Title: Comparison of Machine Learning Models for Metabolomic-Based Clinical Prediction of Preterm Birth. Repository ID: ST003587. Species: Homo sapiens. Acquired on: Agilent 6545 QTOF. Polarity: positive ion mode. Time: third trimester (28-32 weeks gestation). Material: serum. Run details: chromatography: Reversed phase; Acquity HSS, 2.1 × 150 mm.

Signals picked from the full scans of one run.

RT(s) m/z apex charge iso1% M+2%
540 458.252 7.2e2 - - -
540 253.631 3.2e3 2 25 -
540 135.080 1.2e3 - - -
540 234.148 1.1e3 - - -
540 247.596 1.1e3 - - -
540 867.368 8.2e2 1 52 -
540 91.054 7.8e2 - - -
540 600.375 7.1e2 - - -
540 107.086 6.3e2 - - -
541 227.083 2.8e3 2 27 -
541 285.203 1.0e3 - - -
541 743.410 6.1e2 - - -
541 477.296 6.0e2 - - -
541 490.289 4.1e3 - - -
541 498.307 2.6e3 2 51 -
541 295.188 6.9e2 - - -
541 517.842 6.5e2 - - -
542 569.327 1.9e3 1 28 -
542 393.220 2.8e3 1 19 -
543 369.226 4.1e3 1 18 -
543 186.185 1.8e3 - - -
543 293.150 7.9e2 - - -
543 224.604 1.6e3 - - -
543 176.143 3.8e3 - - -
543 476.294 3.3e3 - - -
543 204.090 8.5e2 - - -
543 495.829 8.3e2 - - -
543 578.361 7.4e2 - - -
544 239.161 1.2e3 - - -
545 247.166 1.7e3 - - -
545 476.796 1.7e3 - - -
545 473.817 1.1e3 2 51 -
545 121.089 7.3e2 - - -
545 238.169 5.9e2 - - -
546 454.281 4.3e3 2 47 -
546 451.803 1.4e3 - - -
546 335.181 1.1e3 - - -
547 637.393 7.6e2 - - -
547 190.159 3.6e3 1 15 -
547 307.223 8.2e2 - - -
547 455.284 7.2e2 - - -
548 274.179 3.4e3 1 16 -
548 197.593 9.3e2 - - -
548 421.277 7.2e2 - - -
548 556.348 6.7e2 2 55 -
548 432.770 2.2e3 2 30 -
548 514.393 1.0e3 - - -
548 452.305 6.2e2 - - -
548 292.189 6.1e2 - - -
549 323.155 1.6e3 - - -
549 276.195 1.5e3 - - -
549 841.547 7.2e2 - - -
549 266.638 6.0e2 - - -
549 494.322 1.1e3 1 28 -
549 443.290 7.1e2 2 43 -
549 430.292 6.4e2 - - -
550 540.304 1.5e3 1 27 -
550 278.638 2.0e3 2 26 -
550 335.161 4.0e3 - - -
550 429.790 1.4e3 - - -
551 425.213 2.0e3 1 24 -
551 408.279 6.0e2 - - -
551 423.233 1.1e3 - - -
551 336.164 7.9e2 - - -
552 410.757 2.2e3 - - -
552 564.304 1.1e3 1 41 -
552 275.161 6.1e2 - - -
552 542.323 3.6e3 1 24 -
552 615.380 1.2e3 - - -
552 290.638 1.2e3 2 38 -
552 470.367 8.4e2 - - -
552 495.189 8.1e2 - - -
553 135.116 8.9e2 - - -
553 798.524 6.2e2 - - -
553 445.278 2.7e3 1 25 -
553 324.141 1.5e3 1 19 -
553 353.207 7.1e2 - - -
553 534.335 6.0e2 - - -
553 332.278 2.1e3 1 24 -
553 365.171 1.3e3 1 26 -
553 615.882 7.4e2 - - -
553 462.304 7.3e2 - - -
553 489.241 7.0e2 - - -
554 242.116 3.3e3 2 25 -
554 191.179 2.3e3 1 14 -
554 427.267 1.2e3 1 26 -
554 593.869 1.1e3 - - -
554 235.166 9.8e2 - - -
554 483.225 9.4e2 - - -
554 797.521 1.5e3 - - -
554 293.208 3.7e3 1 18 -
554 407.777 1.2e3 - - -
555 319.187 7.4e2 - - -
555 253.215 6.8e2 - - -
555 593.367 1.6e3 - - -
555 511.286 1.4e3 - - -
555 92.503 6.1e2 - - -
556 753.495 3.5e3 - - -
556 571.856 1.3e3 - - -
557 571.354 2.4e3 - - -
